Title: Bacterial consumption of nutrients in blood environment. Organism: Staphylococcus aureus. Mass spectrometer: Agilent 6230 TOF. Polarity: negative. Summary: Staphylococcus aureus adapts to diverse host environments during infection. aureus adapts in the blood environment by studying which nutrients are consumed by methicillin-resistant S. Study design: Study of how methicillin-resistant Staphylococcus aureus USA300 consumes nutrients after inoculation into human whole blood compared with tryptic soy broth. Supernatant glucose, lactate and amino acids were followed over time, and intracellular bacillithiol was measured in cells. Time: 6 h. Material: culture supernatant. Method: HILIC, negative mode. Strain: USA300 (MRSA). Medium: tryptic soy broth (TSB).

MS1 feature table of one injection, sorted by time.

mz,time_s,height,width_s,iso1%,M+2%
1037.990,17,8.2e3,14,-,-
286.915,34,6.1e3,20,-,-
231.030,45,4.8e4,5,-,-
293.047,45,4.5e4,5,19,-
377.069,45,4.2e4,4,25,-
253.015,45,3.6e4,5,-,-
309.043,45,3.5e4,5,20,-
331.104,45,2.6e4,4,24,-
291.068,45,2.3e4,5,19,-
245.010,45,2.2e4,4,-,-
277.018,45,2.0e4,5,-,-
215.035,45,1.8e4,6,-,-
114.933,45,1.7e4,6,-,-
337.038,45,9.9e3,6,-,-
1138.019,45,7.4e3,5,-,-
723.533,45,5.9e3,4,-,-
201.021,46,4.2e4,6,-,-
1108.008,46,3.7e4,6,31,40
1158.987,46,2.9e4,10,31,18
172.990,46,2.8e4,5,-,-
252.947,46,2.2e4,5,-,-
363.037,46,2.1e4,6,-,-
154.976,46,1.9e4,11,-,-
192.962,46,1.5e4,6,-,-
383.057,46,1.3e4,7,-,-
212.001,46,1.3e4,9,-,-
349.024,46,1.3e4,7,-,-
503.037,46,1.3e4,6,-,-
211.932,46,9.1e3,5,-,-
252.880,46,7.8e3,5,-,-
266.970,46,7.6e3,6,-,-
505.034,46,7.3e3,6,-,-
1124.006,46,7.3e3,5,-,-
184.957,47,4.4e4,7,-,-
518.089,47,3.9e4,7,25,-
158.923,47,3.5e4,6,-,-
216.929,47,2.2e4,6,-,-
349.874,47,1.8e4,6,-,-
276.894,47,1.7e4,3,-,-
392.002,47,1.6e4,6,-,-
550.116,47,1.5e4,6,-,-
261.009,47,1.4e4,5,-,-
336.949,47,1.3e4,6,-,-
341.031,47,1.3e4,6,-,-
415.082,47,1.3e4,4,-,-
298.040,47,1.3e4,4,-,-
184.910,47,1.2e4,5,-,-
286.994,47,1.1e4,7,-,-
449.068,47,1.1e4,5,-,-
168.967,47,1.0e4,4,-,-
384.060,47,1.0e4,7,-,-
235.986,47,9.0e3,11,-,-
300.918,47,8.5e3,3,-,-
379.969,47,8.0e3,13,-,-
433.041,47,7.8e3,6,-,-
385.063,47,7.0e3,5,-,-
452.056,47,6.4e3,6,-,-
515.067,47,6.0e3,6,-,-
286.936,47,5.7e3,6,-,-
170.942,48,5.0e4,9,-,-
637.148,48,3.9e4,7,-,-
84.951,48,3.3e4,7,-,-
79.957,48,2.6e4,9,-,-
284.991,48,7.6e3,10,-,-
639.147,48,7.1e3,7,-,-
395.964,48,6.9e3,11,-,-
627.109,48,6.8e3,7,-,-
377.949,48,6.6e3,10,-,-
365.035,48,6.3e3,13,-,-
231.992,48,6.2e3,5,-,-
172.939,48,6.0e3,11,-,-
608.118,48,5.8e3,8,-,-
153.018,49,2.9e4,7,-,-
424.084,49,2.7e4,9,25,-
286.004,49,2.1e4,9,-,-
300.014,49,1.8e4,9,-,-
305.960,49,1.7e4,8,-,-
214.969,49,1.6e4,8,-,-
255.994,49,1.5e4,8,-,-
357.005,49,1.4e4,8,-,-
1003.954,49,6.3e3,9,-,-
241.757,50,4.4e4,10,-,-
289.947,50,3.9e4,7,11,-
243.757,50,3.2e4,9,-,-
409.976,50,3.2e4,12,17,-
229.962,50,2.9e4,6,-,-
301.887,50,2.4e4,10,-,-
232.976,50,2.3e4,6,-,-
239.759,50,2.1e4,10,-,-
387.022,50,1.6e4,7,25,-
333.972,50,1.5e4,6,-,-
401.032,50,1.4e4,7,-,-
303.679,50,1.4e4,12,-,-
410.066,50,1.4e4,7,-,-
445.733,50,1.4e4,9,-,-
245.757,50,1.3e4,8,-,-
301.682,50,1.1e4,12,-,-
355.966,50,1.1e4,10,-,-
290.068,50,9.7e3,9,-,-
143.912,50,9.2e3,9,-,-
285.707,50,8.4e3,6,-,-
299.003,50,8.1e3,7,-,-
665.143,50,7.8e3,7,-,-
445.895,50,7.3e3,9,-,-
443.900,50,7.2e3,8,-,-
232.924,50,6.9e3,5,-,-
219.992,50,6.7e3,10,-,-
216.791,50,6.5e3,11,-,-
797.248,50,5.7e3,7,-,-
220.766,51,4.6e4,12,-,-
303.885,51,2.5e4,10,-,-
480.959,51,2.2e4,10,-,-
200.953,51,2.2e4,8,-,-
226.760,51,1.8e4,12,-,-
141.920,51,1.7e4,17,-,-
263.067,51,1.6e4,7,-,-
329.013,51,1.6e4,8,-,-
447.732,51,9.7e3,8,-,-
539.112,51,8.7e3,10,-,-
192.911,51,8.1e3,9,-,-
194.909,51,7.1e3,7,-,-
295.040,51,6.7e3,5,-,-
200.813,51,6.2e3,11,-,-
357.078,52,3.1e4,22,-,-
999.921,52,3.0e4,13,21,95
194.995,52,2.0e4,10,-,-
201.807,52,1.8e4,9,-,-
329.993,52,9.0e3,7,-,-
1099.837,52,8.4e3,9,33,90
314.999,52,8.0e3,11,-,-
371.026,52,7.7e3,6,-,-
430.055,52,7.2e3,7,-,-
248.036,52,6.4e3,12,-,-
164.985,52,6.4e3,12,-,-
426.023,52,5.8e3,4,-,-
362.943,52,5.8e3,17,-,-
287.984,53,3.0e4,9,-,-
279.017,53,2.9e4,9,-,-
398.033,53,2.0e4,10,-,-
257.732,53,1.8e4,13,-,-
525.131,53,1.8e4,8,31,-
344.011,53,1.5e4,9,-,-
219.004,53,1.2e4,14,-,-
196.982,53,1.1e4,6,-,-
313.004,53,1.0e4,5,-,-
360.004,53,1.0e4,8,-,-
382.037,53,1.0e4,10,-,-
213.012,53,8.1e3,12,-,-
359.020,53,7.8e3,8,-,-
237.010,53,7.2e3,9,-,-
440.047,53,6.0e3,5,-,-
255.735,53,5.9e3,13,-,-
198.815,53,5.8e3,11,-,-
249.964,54,1.2e4,40,-,-
182.994,54,7.6e3,8,-,-
393.991,54,6.7e3,12,-,-
401.786,55,8.7e3,12,-,-
272.933,56,2.0e4,7,-,-
218.788,56,9.0e3,14,-,-
261.728,56,7.4e3,13,-,-
381.010,56,5.9e3,9,-,-
259.730,57,1.7e4,12,-,-
308.909,57,1.2e4,8,-,-
310.905,57,7.9e3,7,-,-
309.988,57,7.4e3,8,-,-
402.995,59,7.0e3,5,-,-
213.784,60,2.4e4,12,-,-
423.325,60,2.4e4,5,44,-
369.004,60,1.4e4,7,-,-
209.807,61,5.1e4,7,-,-
207.810,61,4.4e4,6,-,-
211.801,61,3.1e4,5,-,-
264.950,61,1.2e4,13,-,-
388.154,61,8.2e3,6,-,-
119.984,61,6.7e3,5,-,-
152.882,61,6.4e3,7,-,-
495.302,61,6.4e3,9,-,-
1038.004,61,5.8e3,6,-,-
210.075,62,3.8e4,6,-,-
181.013,62,3.7e4,8,-,-
250.143,62,3.1e4,4,-,-
96.969,62,3.0e4,6,-,-
189.038,62,2.3e4,5,-,-
175.838,62,2.1e4,8,-,-
257.130,62,1.8e4,4,-,-
215.780,62,1.7e4,12,-,-
94.924,62,1.7e4,13,-,-
234.990,62,1.4e4,15,-,-
240.998,62,1.2e4,13,-,-
230.971,62,1.1e4,8,-,-
71.014,62,1.1e4,6,-,-
295.048,62,1.1e4,9,-,-
409.022,62,1.0e4,6,-,-
170.847,62,8.8e3,8,-,-
98.966,62,8.0e3,6,-,-
400.039,62,7.3e3,5,-,-
150.886,62,6.3e3,9,-,-
212.017,62,5.8e3,6,-,-
169.833,63,4.4e4,8,-,-
320.197,63,3.2e4,4,-,-
